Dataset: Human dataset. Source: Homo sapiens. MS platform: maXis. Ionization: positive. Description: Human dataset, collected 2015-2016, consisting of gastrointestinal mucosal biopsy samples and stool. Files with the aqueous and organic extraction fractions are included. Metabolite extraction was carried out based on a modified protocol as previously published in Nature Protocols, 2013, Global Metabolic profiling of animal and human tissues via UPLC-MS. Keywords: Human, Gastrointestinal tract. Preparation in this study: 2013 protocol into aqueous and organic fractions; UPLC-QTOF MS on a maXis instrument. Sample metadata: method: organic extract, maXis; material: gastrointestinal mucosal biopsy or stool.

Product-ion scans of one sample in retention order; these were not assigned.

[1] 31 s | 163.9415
strong (>30%): 103.055 120.082
medium (5-30%): 91.056 102.049 107.049 119.075
weak (<5%): 74.879 118.945 131.051

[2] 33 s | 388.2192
strong (>30%): 130.050 143.118 147.077
medium (5-30%): 129.102 136.077 157.094 187.110 242.149 247.109 260.161

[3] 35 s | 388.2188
strong (>30%): 130.051 147.077
medium (5-30%): 101.074 102.058 129.066 129.109 143.119 186.126 187.106 260.164

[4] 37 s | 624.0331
strong (>30%): 622.029
medium (5-30%): 477.990 540.006 558.015

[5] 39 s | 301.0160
strong (>30%): 185.083 186.091 221.060
medium (5-30%): 107.061 108.070 187.093 204.034 219.044 222.064 223.057

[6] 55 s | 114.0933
strong (>30%): 114.093
medium (5-30%): 48.910 96.083 97.068 101.954

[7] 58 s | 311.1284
strong (>30%): 152.039 170.050 188.059 198.045 216.054 299.108
medium (5-30%): 159.061 186.023 199.048 234.064

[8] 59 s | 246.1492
strong (>30%): 133.066 136.074 142.071 151.076 152.039 160.081 170.049 188.060
medium (5-30%): 114.092 206.071

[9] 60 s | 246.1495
strong (>30%): 136.074 151.076 152.039 160.081 170.050 188.061
medium (5-30%): 114.093 133.067 142.072 206.072

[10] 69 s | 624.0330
strong (>30%): 622.029
medium (5-30%): 477.988 540.006
weak (<5%): 475.993 558.018

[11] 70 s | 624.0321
strong (>30%): 622.029
medium (5-30%): 477.989 540.005
weak (<5%): 393.970 558.016

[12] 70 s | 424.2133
strong (>30%): 198.045 216.055 234.066
medium (5-30%): 170.050 188.060 199.048 217.059 311.129 312.131 329.141

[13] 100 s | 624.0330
strong (>30%): 622.029
medium (5-30%): 477.989 540.005
weak (<5%): 558.016

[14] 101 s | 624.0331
strong (>30%): 622.029
medium (5-30%): 477.990 540.005
weak (<5%): 455.987 558.016

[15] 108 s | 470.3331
strong (>30%): 147.113 199.181 244.165
medium (5-30%): 129.104 226.156 227.144 245.169 314.212 371.709 470.335

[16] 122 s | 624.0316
strong (>30%): 622.029
medium (5-30%): 477.989 540.005
weak (<5%): 393.972 558.017

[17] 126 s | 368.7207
strong (>30%): 129.103 244.169
medium (5-30%): 101.103 110.071 114.091 119.092 130.088 147.115 169.096 226.158

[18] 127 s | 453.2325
strong (>30%): 136.077 187.145 239.103
medium (5-30%): 101.074 121.065 139.087 198.129 215.138 222.077 441.224

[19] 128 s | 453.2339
strong (>30%): 136.077 187.146
medium (5-30%): 101.074 130.053 137.079 142.122 215.139 239.105 257.171 299.113

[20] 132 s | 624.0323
strong (>30%): 622.029
medium (5-30%): 477.989 540.006
weak (<5%): 393.970 558.015

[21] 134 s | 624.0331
strong (>30%): 622.029
medium (5-30%): 477.989 540.005
weak (<5%): 558.016

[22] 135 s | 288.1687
strong (>30%): 103.056 120.082 158.092 175.120 215.114
medium (5-30%): 116.073 169.136 172.109 173.093 232.142

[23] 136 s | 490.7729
strong (>30%): 129.102 141.105 147.115 169.099 181.098 199.108 215.137 217.082 226.158 244.165

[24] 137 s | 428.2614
strong (>30%): 129.104 136.078 169.135 173.129 183.152 201.125 240.136 316.135
medium (5-30%): 126.094 167.086

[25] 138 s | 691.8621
strong (>30%): 141.104 169.099 298.140 472.276 605.819 606.316 640.366
medium (5-30%): 145.099 270.144 399.185

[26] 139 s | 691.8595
strong (>30%): 141.102 169.098 240.134 259.091 342.130 413.165 640.364
medium (5-30%): 213.088 241.084 472.274

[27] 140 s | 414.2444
strong (>30%): 129.100 168.074 187.104 230.146
medium (5-30%): 143.116 171.110 186.083 212.136 254.147 315.194

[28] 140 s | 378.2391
strong (>30%): 243.083
medium (5-30%): 129.101 136.073 140.078 158.091 172.084 175.117 198.062 241.121 255.137

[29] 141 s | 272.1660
strong (>30%): 103.051 120.081
medium (5-30%): 106.075 110.070 115.054 130.063 158.082 169.132 170.057 197.103

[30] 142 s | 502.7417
strong (>30%): 101.066 129.096 145.089 161.087 167.076 173.118 175.108 189.078 227.093 446.204

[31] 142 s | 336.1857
strong (>30%): 129.097 140.073 175.110 199.097 201.110 227.089 255.131 272.157
medium (5-30%): 226.143 326.149

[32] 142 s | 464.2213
strong (>30%): 110.066 129.062 129.096 136.069 165.044 175.108 181.098 199.061 213.075 290.148

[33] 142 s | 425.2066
strong (>30%): 120.074 129.096 136.069 143.110 155.108 169.089 169.125 197.118 203.111 344.136

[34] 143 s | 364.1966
strong (>30%): 129.095 147.104 155.072 218.135 284.105
medium (5-30%): 127.078 130.078 159.066 187.059 256.113

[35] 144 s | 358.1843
strong (>30%): 156.092 175.108 197.115 201.110
medium (5-30%): 141.093 158.082 202.113 214.142 229.114 246.139

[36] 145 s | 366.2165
strong (>30%): 129.098 141.097 143.112 157.127 169.091 175.112
medium (5-30%): 141.060 158.086 168.070 271.164

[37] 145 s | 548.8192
strong (>30%): 129.098 131.115 169.091 175.113 186.078 299.157 439.245 456.270 457.273 548.820

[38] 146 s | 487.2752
strong (>30%): 129.097 159.072 186.079 186.116 187.062 215.130 227.094 258.097 258.132
medium (5-30%): 201.112

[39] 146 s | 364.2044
strong (>30%): 129.098 141.096 143.113 158.087 168.070 169.092 175.112
medium (5-30%): 140.078 157.128 185.123

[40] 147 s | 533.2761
strong (>30%): 110.070 129.101 173.124 188.065 201.119 244.125 312.185 313.139
medium (5-30%): 169.095 195.108

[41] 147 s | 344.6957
strong (>30%): 115.084 120.078 129.100 147.109 187.139 244.160
medium (5-30%): 112.085 130.081 173.090 236.054

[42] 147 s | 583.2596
strong (>30%): 110.069 223.149 224.152 251.143 361.188 581.317
medium (5-30%): 136.073 178.131 242.143 379.199

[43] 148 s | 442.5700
strong (>30%): 129.098 141.097 143.112 155.112 169.091 175.112 185.048 186.079 230.068 298.126

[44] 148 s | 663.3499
strong (>30%): 202.075 230.067
medium (5-30%): 129.097 185.048 212.058 231.068 299.154 343.147 456.270 663.352

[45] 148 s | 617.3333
strong (>30%): 617.333
medium (5-30%): 112.083 215.129 225.113 253.156 399.218 498.279 516.287 539.978 555.332

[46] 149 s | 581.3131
strong (>30%): 110.069 120.077 129.098 201.115 209.122 223.146 242.145 251.138 379.190 581.314

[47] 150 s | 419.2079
strong (>30%): 120.076 169.126 197.119 217.123 245.117 272.147
medium (5-30%): 170.129 175.101 273.149 419.206

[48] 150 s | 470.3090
strong (>30%): 120.075 129.098 133.059 136.071 183.139 185.082 187.136 213.126 215.129 244.152

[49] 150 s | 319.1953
strong (>30%): 110.067 143.112 147.106 244.153
medium (5-30%): 129.097 130.082 185.156 199.171 226.145 245.158

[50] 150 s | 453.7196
strong (>30%): 120.076 129.096 136.071 143.110 175.110 187.135
medium (5-30%): 147.106 159.083 159.108 205.090

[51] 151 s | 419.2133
strong (>30%): 120.077 169.128 197.122 217.126 272.151
medium (5-30%): 129.099 136.072 147.110 175.104 245.119

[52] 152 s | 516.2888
strong (>30%): 129.100 130.047 147.071 173.123 201.117
medium (5-30%): 120.077 136.073 167.109 169.090 246.137

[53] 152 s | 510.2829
strong (>30%): 110.069 197.123 223.147 251.141 361.185
medium (5-30%): 129.098 169.129 178.127 242.141 510.282

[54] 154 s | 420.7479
strong (>30%): 120.077 155.077 169.128 197.123 199.174 218.143 272.151 284.114
medium (5-30%): 245.121 256.119

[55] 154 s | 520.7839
strong (>30%): 127.083 155.077 169.128 197.122 217.074 413.187
medium (5-30%): 248.151 284.150 330.153 498.272

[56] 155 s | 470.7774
strong (>30%): 129.099 169.092 230.142 300.180
medium (5-30%): 131.114 141.098 143.114 186.081 208.089 242.141

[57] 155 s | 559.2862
strong (>30%): 201.116 357.163
medium (5-30%): 101.068 129.099 136.072 183.106 197.121 202.120 214.148 229.111

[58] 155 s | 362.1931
strong (>30%): 120.077 215.132
medium (5-30%): 103.051 110.068 121.082 147.108 169.127 201.120 216.135 217.126

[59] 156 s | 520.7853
strong (>30%): 127.083 155.077 169.128 217.075 248.153 413.187
medium (5-30%): 129.099 197.123 284.151 330.154

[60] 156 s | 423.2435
strong (>30%): 129.099 147.109 173.123 201.117 272.151
medium (5-30%): 130.083 145.057 157.128 244.121 260.188

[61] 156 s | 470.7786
strong (>30%): 110.068 120.079 129.100 130.083 131.115 136.072 166.080 169.091 179.032 201.117

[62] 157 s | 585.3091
strong (>30%): 120.078 129.099 185.049 185.088 213.081 230.071 230.141 288.128 300.180 313.150

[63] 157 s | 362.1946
strong (>30%): 120.077 215.132
medium (5-30%): 103.053 129.098 136.071 141.098 156.100 173.121 203.116 217.125

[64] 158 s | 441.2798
strong (>30%): 147.110 171.108 200.097 242.142 244.158 284.188
medium (5-30%): 129.099 143.113 155.078 299.162

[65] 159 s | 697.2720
strong (>30%): 129.096 213.081 318.102 399.177 409.206 697.271
medium (5-30%): 211.140 245.118 249.120 317.135

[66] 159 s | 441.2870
strong (>30%): 143.116 147.111 155.082 171.111 172.109 200.100 242.146 244.162 284.192 299.167

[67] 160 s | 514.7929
strong (>30%): 120.082 129.103 169.132 175.117 183.109 185.091 217.135 341.177 426.262
medium (5-30%): 215.132

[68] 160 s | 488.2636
strong (>30%): 197.127 201.121 242.147 243.129
medium (5-30%): 129.101 132.101 156.103 229.117 244.135 260.158

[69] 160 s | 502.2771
strong (>30%): 129.101 155.078 183.147 201.121 211.140 212.100 229.114 255.143 263.135 272.168

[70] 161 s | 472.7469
strong (>30%): 120.077 169.127 175.111 231.103 242.139 428.240
medium (5-30%): 143.112 197.118 411.215 429.244

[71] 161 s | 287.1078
strong (>30%): 108.041 156.005
medium (5-30%): 92.046 109.043 130.012 132.009 157.007 198.027 199.035 212.045

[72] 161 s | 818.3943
strong (>30%): 241.071 282.167 342.112 413.144 612.304
medium (5-30%): 183.142 213.075 223.095 259.082 444.219

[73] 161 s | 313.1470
strong (>30%): 120.076
medium (5-30%): 103.051 109.095 121.080 123.035 133.060 181.075 183.056 237.988 299.195

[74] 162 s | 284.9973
strong (>30%): 108.037 155.999
medium (5-30%): 92.043 109.040 130.006 157.002

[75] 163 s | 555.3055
strong (>30%): 129.092 147.100 155.999 218.131 225.152 271.127 284.097 284.996 496.317 555.306

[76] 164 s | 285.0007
strong (>30%): 108.038 156.001
medium (5-30%): 92.044 109.041 130.008
weak (<5%): 157.003

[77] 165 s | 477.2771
strong (>30%): 155.073 199.169 227.161 284.107 397.184
medium (5-30%): 129.096 218.137 285.110 300.139 369.192

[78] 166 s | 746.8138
strong (>30%): 201.112 229.107 256.150 300.139 371.170
medium (5-30%): 129.095 156.004 184.040 250.106 484.248

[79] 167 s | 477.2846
strong (>30%): 129.099 155.077 199.174 226.111 284.113
medium (5-30%): 186.119 215.131 227.167 231.090 397.193

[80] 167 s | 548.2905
strong (>30%): 129.099 212.097 242.143 243.100 297.145 324.153 325.142 325.174 342.165 455.243

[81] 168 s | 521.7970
strong (>30%): 102.052 112.087 127.082 129.065 155.077 169.092 201.118 215.131 217.076 279.110

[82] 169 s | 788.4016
strong (>30%): 242.143 272.152 276.126 299.161 370.195 419.213 489.263 517.260
medium (5-30%): 197.123 259.170

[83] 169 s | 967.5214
strong (>30%): 325.176 453.229 641.337 642.343 651.357 967.521
medium (5-30%): 212.098 214.111 524.263 779.408

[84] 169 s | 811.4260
strong (>30%): 127.083 155.078 252.126 253.129 323.198 351.193 567.258 662.331 680.335 811.423

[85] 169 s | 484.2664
strong (>30%): 212.097 214.113
medium (5-30%): 118.082 129.099 167.077 184.103 200.135 215.129 231.089 325.176

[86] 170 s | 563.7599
strong (>30%): 120.078 207.107 235.103 390.132
medium (5-30%): 155.078 175.114 187.102 214.113 329.134 372.127

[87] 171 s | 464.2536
strong (>30%): 120.077 127.083 129.099 169.128 197.121 217.075 226.112 238.081
medium (5-30%): 155.078 189.081

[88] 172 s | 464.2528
strong (>30%): 127.085 129.099 169.129 171.110 175.113 197.121 217.076 284.153
medium (5-30%): 230.143 330.154

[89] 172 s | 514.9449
strong (>30%): 129.099 181.055 186.117 187.137 201.116 217.075 226.111 243.134 245.069 339.191

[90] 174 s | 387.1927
strong (>30%): 183.061 255.117 387.194
medium (5-30%): 123.042 123.077 137.057 173.080 181.081 195.097 237.100

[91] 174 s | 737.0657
strong (>30%): 213.083 215.139 230.112 245.074
medium (5-30%): 136.078 183.147 184.071 186.123 212.100 217.081

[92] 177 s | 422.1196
strong (>30%): 116.069
medium (5-30%): 113.069 120.078 128.070 141.100 260.024 290.039 360.062 390.103 422.119

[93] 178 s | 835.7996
strong (>30%): 129.099 167.080 189.118 212.101 215.131 242.145 259.088 299.164 317.176 325.176

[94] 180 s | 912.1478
strong (>30%): 212.098 280.158 297.186 299.164 317.173 325.180 453.232
medium (5-30%): 283.011 359.110 436.201

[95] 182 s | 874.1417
strong (>30%): 189.119 212.096 297.185 299.170 342.210 374.108 453.232 641.348
medium (5-30%): 200.096 317.172

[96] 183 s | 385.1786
strong (>30%): 167.085
medium (5-30%): 123.038 153.091 181.079 183.064 193.080 251.123 255.116 267.115 271.143

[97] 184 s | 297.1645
strong (>30%): 183.131 207.990 238.000 239.993
medium (5-30%): 114.092 119.085 133.065 182.027 198.005 225.997

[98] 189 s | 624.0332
strong (>30%): 622.029
medium (5-30%): 477.989 540.006
weak (<5%): 455.986 558.016

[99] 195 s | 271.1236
strong (>30%): 198.036
medium (5-30%): 123.082 137.094 162.036 165.072 167.087 177.130 200.035 206.096 225.063

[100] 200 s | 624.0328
strong (>30%): 622.029
medium (5-30%): 540.005
weak (<5%): 477.989
